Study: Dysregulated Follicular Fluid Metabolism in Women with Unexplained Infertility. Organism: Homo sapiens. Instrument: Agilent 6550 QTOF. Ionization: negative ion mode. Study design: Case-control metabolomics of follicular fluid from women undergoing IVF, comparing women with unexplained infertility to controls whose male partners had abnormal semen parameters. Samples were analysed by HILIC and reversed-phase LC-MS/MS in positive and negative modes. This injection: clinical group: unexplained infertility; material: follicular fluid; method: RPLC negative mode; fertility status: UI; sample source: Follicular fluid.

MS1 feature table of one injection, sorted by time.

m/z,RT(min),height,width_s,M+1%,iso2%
421.0014,10.62,1.7e3,51,-,-
697.0133,10.62,1.7e3,26,-,-
833.0251,10.62,1.7e3,33,-,-
717.5150,10.98,3.4e3,30,-,-
874.4908,10.98,3.4e3,24,54,99
807.5100,10.98,3.0e3,17,-,-
782.5036,10.98,2.4e3,20,-,-
716.5870,11.03,3.5e3,21,-,-
703.5059,11.03,3.4e3,16,-,-
651.4761,11.03,3.2e3,21,-,-
809.5246,11.03,3.0e3,25,-,-
677.4948,11.03,2.6e3,24,-,-
697.4919,11.03,2.3e3,45,-,-
760.5248,11.03,2.1e3,29,-,-
825.5462,11.03,1.8e3,19,-,-
757.5391,11.03,1.6e3,24,-,-
631.4922,11.11,3.1e3,20,-,-
718.5340,11.11,2.6e3,17,-,-
715.5724,11.17,3.3e3,37,-,-
702.5416,11.17,2.9e3,30,-,-
786.5559,11.17,2.2e3,23,-,-
744.6237,11.25,2.5e3,23,-,-
728.6315,11.25,2.3e3,18,-,-
746.6365,11.25,1.9e3,22,-,-
878.5900,11.31,3.5e3,29,-,-
880.6035,11.41,2.9e3,27,55,-
899.5664,11.41,2.1e3,26,-,-
880.5230,11.41,2.0e3,23,-,-
808.6864,11.47,3.3e3,17,-,-
772.5804,11.47,3.2e3,30,-,-
878.5220,11.47,2.7e3,25,-,-
743.6062,11.47,2.1e3,23,-,-
891.5940,11.54,2.4e3,27,-,-
874.5978,11.59,3.3e3,24,55,-
882.6120,11.59,2.2e3,30,71,-
898.6052,11.59,1.6e3,20,-,-
884.6264,11.67,3.2e3,34,-,-
962.8282,11.67,3.0e3,13,-,-
903.5889,11.67,1.7e3,57,-,-
788.9458,11.75,3.2e3,86,-,-
738.9491,11.87,2.6e3,57,-,-
757.0205,11.87,2.0e3,18,-,-
290.9941,11.89,2.8e3,23,-,-
984.7417,11.89,2.0e3,14,-,-
299.0125,11.94,2.9e3,34,-,-
785.0251,11.94,2.3e3,25,-,-
886.6377,11.94,2.2e3,41,-,-
938.7543,11.94,1.6e3,12,-,-
168.9911,11.94,1.2e3,10,-,-
862.6595,11.98,2.8e3,67,-,-
681.0072,12.02,2.7e3,37,-,-
773.0144,12.02,2.3e3,52,-,-
250.9969,12.02,2.1e3,29,-,-
191.0147,12.02,1.4e3,14,-,-
771.6353,12.04,2.8e3,74,-,-
789.0146,12.04,2.5e3,23,-,-
964.7725,12.04,2.4e3,17,67,-
209.0030,12.05,1.6e3,11,-,-
966.7872,12.09,1.6e3,11,-,-
799.6648,12.22,3.4e3,82,50,-
915.6551,12.22,1.7e3,31,-,-
465.3023,12.22,1.5e3,13,-,-
863.6621,12.26,3.1e3,84,-,-
859.6821,12.26,2.1e3,37,-,-
914.6641,12.31,3.2e3,49,-,-
245.0010,12.31,2.9e3,42,-,-
875.6710,12.31,1.5e3,23,-,-
326.9993,12.37,3.4e3,28,-,-
881.5834,12.37,2.1e3,42,-,-
239.0115,12.37,1.6e3,23,-,-
299.0126,12.41,3.2e3,20,-,-
193.0864,12.41,3.0e3,252,-,-
508.8855,12.44,3.4e3,160,-,-
879.5832,12.44,2.7e3,69,-,-
510.8836,12.49,2.5e3,205,-,-
556.3121,12.49,1.8e3,89,-,-
576.8079,12.56,2.9e3,259,-,-
506.8878,12.56,2.8e3,211,-,-
238.9955,12.56,2.8e3,52,-,-
578.8048,12.56,2.6e3,282,-,-
580.8020,12.56,1.7e3,36,-,-
203.7984,12.56,1.6e3,25,-,-
849.0238,12.59,3.2e3,304,-,-
850.4930,12.59,2.5e3,59,-,-
271.0164,12.59,2.0e3,45,-,-
893.6005,12.59,1.9e3,36,-,-
819.0222,12.63,3.6e3,297,-,-
540.8488,12.63,3.4e3,251,-,-
256.9919,12.63,3.4e3,52,-,-
191.0149,12.63,2.3e3,244,-,-
481.3101,12.63,1.8e3,62,-,-
271.0008,12.68,3.6e3,24,-,-
846.5715,12.68,3.5e3,94,-,-
773.0206,12.68,3.5e3,286,-,-
857.0254,12.68,3.5e3,296,-,-
905.0277,12.68,2.9e3,304,-,-
921.0288,12.68,2.8e3,297,-,-
840.5316,12.68,2.6e3,144,125,-
169.0091,12.68,2.3e3,262,-,-
239.0113,12.68,2.3e3,152,-,-
546.8407,12.68,2.2e3,259,-,-
852.4960,12.68,2.2e3,49,-,-
574.8103,12.68,1.9e3,22,-,-
907.0274,12.74,3.2e3,299,-,-
787.0207,12.79,3.5e3,297,-,-
893.0278,12.79,3.1e3,299,-,-
863.0256,12.79,3.1e3,304,-,-
842.5414,12.79,2.3e3,207,-,-
878.5156,12.79,1.9e3,40,-,-
871.0259,12.82,3.2e3,307,-,-
867.0269,12.82,3.1e3,297,-,-
925.0287,12.87,2.9e3,299,-,-
223.0201,12.87,2.5e3,188,-,-
825.0232,12.95,3.4e3,307,-,-
963.0311,12.95,2.6e3,301,-,-
875.0260,12.99,3.1e3,306,-,-
805.0222,13.04,3.5e3,297,-,-
785.0223,13.04,3.5e3,297,-,-
238.9969,13.04,3.2e3,23,-,-
195.0037,13.04,1.9e3,19,-,-
267.1467,13.10,1.6e3,21,-,-
206.9886,13.15,3.3e3,84,-,-
207.0042,13.15,2.6e3,84,-,-
795.0186,13.23,3.6e3,309,-,-
829.0241,13.23,3.5e3,297,-,-
584.2588,13.28,2.9e3,231,-,-
847.0250,13.31,3.3e3,296,-,-
835.0252,13.31,3.3e3,306,-,-
979.0318,13.31,2.7e3,304,-,-
827.0237,13.38,3.3e3,306,-,-
739.5359,13.38,1.7e3,17,-,-
951.0295,13.46,2.7e3,307,-,-
991.0329,13.46,2.6e3,297,-,-
813.0219,13.51,3.4e3,301,-,-
152.8802,13.55,2.3e3,55,-,-
147.0055,13.55,1.6e3,19,-,-
879.0268,13.63,3.2e3,297,-,-
933.0287,13.63,2.9e3,306,-,-
993.0328,13.63,2.6e3,292,-,-
183.0049,13.63,2.5e3,234,-,-
953.0310,13.69,2.7e3,301,-,-
251.0914,13.69,1.4e3,13,-,-
154.8728,13.71,2.2e3,24,-,-
369.1718,13.71,1.5e3,45,-,-
207.0047,13.78,3.1e3,146,-,-
947.0298,13.78,2.8e3,299,-,-
381.2318,13.78,1.5e3,80,-,-
833.0243,13.82,3.5e3,306,-,-
256.9858,13.84,3.5e3,9,-,-
132.9905,13.84,3.0e3,281,-,-
977.0310,13.84,2.4e3,299,-,-
104.9956,13.86,1.4e3,25,-,-
861.0260,13.90,3.3e3,255,-,-
817.0240,13.90,3.3e3,296,-,-
967.0319,13.97,2.6e3,294,-,-
323.1057,13.97,1.4e3,14,-,-
945.0281,14.00,2.7e3,297,-,-
927.0291,14.00,2.7e3,304,-,-
260.7613,14.00,1.6e3,30,-,-
852.4955,14.00,1.4e3,39,-,-
957.0304,14.05,2.7e3,299,-,-
154.8699,14.05,2.1e3,18,-,-
203.7985,14.05,1.7e3,133,-,-
913.0285,14.07,2.8e3,299,-,-
995.0302,14.07,2.5e3,271,-,-
138.9206,14.07,1.4e3,23,-,-
859.0260,14.14,3.1e3,301,-,-
373.0814,14.14,2.7e3,227,-,-
985.0320,14.14,2.5e3,306,-,-
234.9984,14.20,3.3e3,295,-,-
891.0273,14.20,2.9e3,311,-,-
823.0236,14.28,3.3e3,306,-,-
104.9953,14.38,1.9e3,144,-,-
574.8117,14.38,1.4e3,14,-,-
869.0256,14.44,3.1e3,301,-,-
141.8898,14.44,1.6e3,33,-,-
897.0282,14.51,3.0e3,290,-,-
939.0276,14.51,2.8e3,285,-,-
831.0223,14.56,3.2e3,297,-,-
881.0262,14.60,3.0e3,301,-,-
889.0253,14.67,3.1e3,299,-,-
961.0312,14.67,2.8e3,283,-,-
989.0300,14.67,2.6e3,301,-,-
628.5613,14.67,2.2e3,244,-,-
799.0227,14.71,3.3e3,285,-,-
195.0041,14.71,2.0e3,76,-,-
995.0362,14.71,1.9e3,29,-,-
903.0281,14.76,3.2e3,297,-,-
895.0247,14.76,2.9e3,301,-,-
969.0303,14.76,2.6e3,306,-,-
266.7784,14.76,1.8e3,70,-,-
669.4589,14.76,1.6e3,136,-,-
899.0289,14.83,2.9e3,301,-,-
164.9968,14.87,3.2e3,273,-,-
208.8445,14.87,1.4e3,49,-,-
803.0236,14.88,3.5e3,297,-,-
206.9885,14.88,3.2e3,146,-,-
797.0229,14.90,3.5e3,299,-,-
837.0219,14.90,3.5e3,301,-,-
929.0301,14.90,2.9e3,296,-,-
